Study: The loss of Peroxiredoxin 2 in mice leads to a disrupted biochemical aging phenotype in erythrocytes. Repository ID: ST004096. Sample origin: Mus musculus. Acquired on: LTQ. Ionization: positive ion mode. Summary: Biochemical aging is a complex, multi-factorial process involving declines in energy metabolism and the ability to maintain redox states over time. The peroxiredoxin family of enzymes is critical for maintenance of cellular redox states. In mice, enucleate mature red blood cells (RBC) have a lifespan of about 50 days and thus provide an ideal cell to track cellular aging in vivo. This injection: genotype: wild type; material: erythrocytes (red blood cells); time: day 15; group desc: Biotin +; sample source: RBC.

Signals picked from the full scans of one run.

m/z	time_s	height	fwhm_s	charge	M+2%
306.1	54	1.4e5	2	1	-
160.1	54	5.1e5	2	1	-
276.1	56	8.7e4	2	1	-
118.1	61	1.5e5	2	-	-
204.1	63	7.1e5	2	-	-
170.0	65	8.9e6	2	1	1
338.8	65	2.8e5	2	1	3
348.0	66	4.9e5	2	1	3
153.1	67	2.8e7	2	1	5
338.0	68	3.9e5	2	1	5
304.0	68	2.0e5	3	-	-
305.8	68	1.1e5	1	-	-
547.0	68	7.9e4	2	1	17
150.1	68	3.7e5	2	-	-
308.1	69	1.2e7	2	1	6
614.7	69	9.8e5	1	1	10
921.7	69	2.3e5	1	1	-
123.1	70	1.7e5	2	-	-
137.1	71	3.3e5	4	-	-
664.0	74	1.9e6	2	1	6
332.7	74	8.2e4	3	1	-
262.1	75	1.9e5	2	1	-
202.2	76	3.2e5	1	1	-
360.1	78	1.9e5	2	1	3
124.1	78	1.4e6	2	1	1
290.1	78	5.9e5	2	1	-
107.1	78	5.7e5	2	1	1
138.9	78	2.8e5	2	1	-
370.9	80	1.4e5	4	1	8
307.2	81	1.6e7	2	1	1
186.1	81	8.5e6	2	1	1
613.1	81	6.1e6	2	1	15
371.0	81	8.4e4	2	1	14
185.2	81	3.9e5	2	-	-
132.1	87	8.9e4	2	-	-
138.2	90	1.0e5	2	-	-
135.1	90	3.7e7	2	1	1
268.2	90	2.0e5	2	-	-
528.8	90	1.0e5	3	1	4
268.9	91	1.1e6	2	1	3
132.2	91	2.7e5	2	-	-
169.1	97	1.1e5	8	-	-
152.1	98	1.0e5	8	-	-
182.1	99	1.2e5	2	-	-
168.1	100	1.0e5	10	-	-
100.1	100	1.0e5	2	1	-
174.1	111	2.3e7	2	1	1
347.0	111	7.6e5	2	1	3
173.3	112	1.4e6	2	-	-
172.2	112	1.0e5	2	-	-
345.8	112	9.1e4	3	-	-
247.1	113	1.7e5	2	1	-
166.1	113	1.4e5	2	-	-
195.9	117	9.9e4	66	-	-
226.0	119	1.6e5	2	1	-
212.0	119	1.3e5	9	-	-
231.1	119	8.5e4	2	-	-
220.1	123	1.2e5	2	1	-
210.1	133	1.5e7	2	1	1
419.0	133	1.1e6	2	1	5
209.1	134	1.1e6	2	-	-
298.1	135	9.0e4	2	1	11
316.2	136	9.3e4	1	1	-
256.1	136	8.3e4	3	1	-
270.0	136	2.1e5	2	1	-
130.2	138	9.5e5	8	1	-
240.1	139	8.6e4	4	1	-
445.1	144	8.5e4	2	1	9
445.1	147	9.8e4	2	1	-
114.1	149	2.6e5	2	1	-
314.1	150	2.1e5	2	1	-
197.0	155	2.0e5	2	-	-
170.1	156	1.8e5	2	-	-
169.1	156	7.1e5	2	-	-
168.2	156	1.5e5	2	-	-
191.1	156	1.3e5	2	-	-
185.1	157	9.6e6	2	1	1
368.8	157	2.0e6	2	1	4
201.3	157	4.2e5	2	-	-
385.6	157	2.6e5	2	1	2
201.9	158	2.1e6	2	1	-
368.0	158	5.5e5	2	-	-
207.1	158	5.0e5	2	1	-
390.9	158	4.1e5	2	1	8
184.2	158	5.7e5	2	-	-
457.1	158	9.1e4	3	-	-
344.1	161	7.7e4	2	1	-
358.1	162	1.8e5	2	1	3
200.0	164	4.4e7	2	1	-
202.0	164	1.3e7	2	1	1
398.7	164	6.7e5	2	1	-
400.7	164	4.4e5	2	1	15
398.0	164	1.5e5	2	-	-
593.8	165	1.5e5	2	1	-
430.2	167	8.3e4	2	1	-
388.2	171	7.9e4	2	1	-
402.1	171	1.4e5	2	1	4
244.0	177	9.3e6	2	1	-
246.0	177	8.9e6	2	1	1
488.5	177	2.4e5	2	1	-
